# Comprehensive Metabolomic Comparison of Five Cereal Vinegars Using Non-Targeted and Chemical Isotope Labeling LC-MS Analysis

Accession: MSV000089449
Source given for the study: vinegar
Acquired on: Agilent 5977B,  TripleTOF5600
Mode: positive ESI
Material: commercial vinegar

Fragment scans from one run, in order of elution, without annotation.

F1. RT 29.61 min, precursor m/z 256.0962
55.0593 <14> 60.0827 <100>
84.9594 <53> 89.0643 <18>
115.0512 <31> 140.9125 <11>
165.0656 <49>

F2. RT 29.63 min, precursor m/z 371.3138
73.0475 <29> 101.0593 <4>
111.0435 <5> 129.0548 <7>
133.0164 <6> 147.0653 <2>
178.9672 <13> 178.9975 <2>
192.9776 <2> 207.0038 <4>
207.0336 <6> 222.9368 <9>
248.9898 <18> 250.9678 <44>
264.9923 <4> 265.0202 <12>
266.9986 <100> 268.9856 <5>
281.0515 <17> 355.0663 <40>

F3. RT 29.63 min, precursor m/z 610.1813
73.0478 <8> 147.0658 <10>
207.0287 <3> 221.0841 <31>
265.0234 <6> 267.0001 <41>
281.0516 <34> 326.9782 <2>
355.0710 <100> 355.1105 <3>
384.9591 <6> 400.9774 <2>
400.9877 <14> 415.0315 <7>
489.0635 <10> 610.1746 <46>

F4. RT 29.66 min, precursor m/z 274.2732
55.9366 <5> 57.0748 <4>
70.0671 <7> 77.0361 <1>
88.0770 <10> 102.0901 <3>
106.0840 <8> 128.0574 <6>
171.0406 <2> 173.0491 <9>
201.0497 <38> 230.2487 <4>
232.1521 <1> 256.2585 <1>
274.2771 <100>

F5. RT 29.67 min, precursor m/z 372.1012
73.0485 <36> 74.0501 <9>
129.0519 <17> 133.0164 <6>
147.0612 <5> 178.9691 <3>
207.9938 <7> 223.9420 <17>
249.9806 <8> 250.0020 <10>
250.9690 <22> 251.9667 <49>
265.0198 <8> 266.0264 <14>
266.9924 <13> 267.0072 <21>
268.0028 <100> 281.0550 <4>
282.0454 <15> 282.0614 <4>
356.0648 <37> 356.0786 <16>

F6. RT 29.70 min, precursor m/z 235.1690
57.0726 <24> 77.0404 <6>
79.0533 <3> 91.0517 <6>
105.0739 <14> 107.0484 <3>
144.9771 <12> 148.9066 <4>
179.1070 <67> 235.1658 <100>

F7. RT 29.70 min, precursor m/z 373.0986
73.0496 <10> 74.0476 <4>
75.0453 <15> 135.0067 <4>
147.0636 <3> 205.0144 <9>
208.9920 <7> 248.9875 <8>
250.9633 <6> 250.9980 <4>
252.9624 <32> 266.9924 <5>
267.0028 <6> 267.0140 <6>
268.0027 <11> 268.9903 <100>
270.9778 <8> 283.0484 <7>
357.0603 <27> 357.0874 <5>

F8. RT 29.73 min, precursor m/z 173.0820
55.9355 <12> 69.0490 <4>
71.0613 <16> 72.9372 <6>
76.0212 <16> 84.9573 <4>
88.0135 <3> 90.9046 <100>
90.9759 <5> 103.0359 <17>
131.9278 <24> 132.0048 <8>

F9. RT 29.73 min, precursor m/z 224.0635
96.9384 <8> 116.0000 <5>
119.9995 <3> 137.9645 <9>
141.9288 <14> 161.9563 <12>
163.9732 <8> 165.9864 <19>
190.0172 <5> 190.0314 <5>
190.9944 <14> 191.0073 <5>
191.9993 <89> 207.0311 <5>
208.0303 <100>

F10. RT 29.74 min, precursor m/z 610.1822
73.0505 <6> 147.0609 <9>
221.0828 <16> 221.0960 <7>
265.0197 <16> 266.9992 <42>
281.0296 <6> 281.0482 <24>
326.9579 <6> 353.9504 <5>
355.0345 <3> 355.0724 <100>
371.1029 <4> 384.9612 <4>
400.9668 <8> 400.9870 <4>
415.0430 <10> 489.0710 <3>
608.2510 <5> 610.1747 <51>

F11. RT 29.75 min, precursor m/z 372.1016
73.0503 <38> 74.0488 <11>
206.9908 <16> 207.0318 <8>
208.0397 <8> 222.9291 <8>
223.9290 <8> 248.9822 <10>
250.9539 <9> 250.9770 <27>
251.9660 <43> 266.0229 <13>
266.9922 <25> 267.0020 <23>
267.9965 <100> 269.9824 <7>
282.0471 <27> 286.0020 <9>
340.0269 <8> 341.1012 <10>
356.0593 <21> 356.0757 <33>

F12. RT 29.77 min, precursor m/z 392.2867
71.0849 <4> 93.0414 <5>
122.0356 <14> 149.0237 <100>
150.0265 <44> 168.0370 <2>
224.9820 <5>
